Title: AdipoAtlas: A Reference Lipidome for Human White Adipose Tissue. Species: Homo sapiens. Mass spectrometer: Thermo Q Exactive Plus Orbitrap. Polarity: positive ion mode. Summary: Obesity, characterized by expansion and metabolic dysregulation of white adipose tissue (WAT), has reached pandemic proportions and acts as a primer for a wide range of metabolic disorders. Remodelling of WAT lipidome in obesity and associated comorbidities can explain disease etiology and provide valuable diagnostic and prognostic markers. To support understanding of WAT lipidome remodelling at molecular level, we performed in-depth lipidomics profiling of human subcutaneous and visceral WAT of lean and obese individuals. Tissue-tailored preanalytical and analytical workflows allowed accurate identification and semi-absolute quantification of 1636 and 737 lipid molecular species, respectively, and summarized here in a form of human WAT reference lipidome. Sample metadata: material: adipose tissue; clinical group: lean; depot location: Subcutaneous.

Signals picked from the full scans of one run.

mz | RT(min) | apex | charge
591.496 | 25.25 | 5.3e5 | -
121.123 | 25.26 | 2.1e6 | -
951.777 | 25.26 | 5.3e5 | -
146.980 | 25.27 | 1.6e6 | 1
141.000 | 25.28 | 5.6e6 | -
223.096 | 25.28 | 1.4e6 | -
226.951 | 25.28 | 4.4e6 | -
930.848 | 25.30 | 3.2e6 | 1
935.803 | 25.30 | 1.8e6 | 1
160.023 | 25.32 | 9.3e5 | 1
145.017 | 25.32 | 6.7e5 | -
215.089 | 25.33 | 1.8e6 | -
214.084 | 25.34 | 2.6e6 | -
925.761 | 25.38 | 1.8e6 | -
141.000 | 25.41 | 5.4e6 | -
159.030 | 25.42 | 1.3e6 | -
101.080 | 25.44 | 6.4e5 | -
199.189 | 25.45 | 1.9e6 | -
926.765 | 25.45 | 1.2e6 | 1
100.536 | 25.45 | 8.7e5 | -
100.647 | 25.45 | 4.9e5 | -
876.801 | 25.46 | 4.9e5 | -
214.095 | 25.47 | 1.4e6 | -
159.030 | 25.47 | 1.2e6 | -
200.074 | 25.49 | 7.2e5 | 1
884.775 | 25.50 | 2.7e6 | -
900.749 | 25.50 | 7.0e5 | 1
223.096 | 25.52 | 1.5e6 | -
141.000 | 25.54 | 5.8e6 | -
899.746 | 25.54 | 1.1e6 | -
885.778 | 25.54 | 8.5e5 | -
883.772 | 25.54 | 4.6e6 | -
177.055 | 25.56 | 3.0e6 | -
214.084 | 25.57 | 2.0e6 | -
215.089 | 25.57 | 1.7e6 | -
121.123 | 25.57 | 1.6e6 | -
223.096 | 25.58 | 1.5e6 | -
160.023 | 25.59 | 8.5e5 | -
214.095 | 25.60 | 1.5e6 | -
852.801 | 25.62 | 2.1e6 | 1
857.756 | 25.62 | 1.2e6 | 1
158.964 | 25.63 | 1.0e6 | -
177.055 | 25.64 | 2.9e6 | -
223.096 | 25.65 | 1.6e6 | -
158.154 | 25.67 | 9.3e5 | -
160.023 | 25.67 | 8.1e5 | -
125.986 | 25.67 | 7.1e5 | -
170.066 | 25.67 | 6.9e5 | -
141.000 | 25.69 | 5.5e6 | -
215.089 | 25.69 | 1.6e6 | -
223.096 | 25.70 | 1.4e6 | -
177.055 | 25.72 | 3.0e6 | -
159.030 | 25.72 | 1.2e6 | -
149.023 | 25.73 | 2.7e6 | -
121.123 | 25.73 | 1.7e6 | -
177.055 | 25.79 | 3.0e6 | -
160.023 | 25.80 | 8.6e5 | -
102.128 | 25.80 | 5.1e5 | 1
214.084 | 25.81 | 1.8e6 | -
214.095 | 25.84 | 1.6e6 | -
177.055 | 25.85 | 3.0e6 | -
223.096 | 25.85 | 1.5e6 | -
121.123 | 25.87 | 1.9e6 | -
141.000 | 25.89 | 5.5e6 | -
170.066 | 25.92 | 7.6e5 | -
215.089 | 25.92 | 1.7e6 | -
121.123 | 25.99 | 1.9e6 | -
216.923 | 25.99 | 1.0e6 | -
214.095 | 26.03 | 1.7e6 | -
223.096 | 26.03 | 1.6e6 | -
214.084 | 26.05 | 1.9e6 | -
177.055 | 26.08 | 3.0e6 | -
164.013 | 26.08 | 7.8e5 | -
102.092 | 26.09 | 3.8e6 | -
145.017 | 26.09 | 7.9e5 | -
141.000 | 26.10 | 5.5e6 | -
144.982 | 26.12 | 3.7e6 | -
121.123 | 26.12 | 1.8e6 | -
159.011 | 26.14 | 3.2e6 | -
223.096 | 26.14 | 1.5e6 | -
145.017 | 26.15 | 8.8e5 | -
141.000 | 26.17 | 5.6e6 | -
177.055 | 26.18 | 3.1e6 | -
114.092 | 26.18 | 1.6e6 | -
216.096 | 26.19 | 1.5e6 | -
223.096 | 26.20 | 1.5e6 | -
933.867 | 26.21 | 6.3e5 | -
102.128 | 26.21 | 6.1e5 | -
149.023 | 26.23 | 2.8e6 | -
145.017 | 26.24 | 8.2e5 | -
170.066 | 26.24 | 6.5e5 | -
177.055 | 26.25 | 3.0e6 | -
932.863 | 26.25 | 1.1e6 | -
937.819 | 26.26 | 6.9e5 | 1
121.123 | 26.27 | 1.9e6 | -
118.065 | 26.29 | 1.8e6 | -
159.011 | 26.30 | 3.0e6 | -
212.074 | 26.30 | 2.6e6 | -
214.085 | 26.30 | 1.7e6 | -
125.986 | 26.31 | 8.9e5 | -
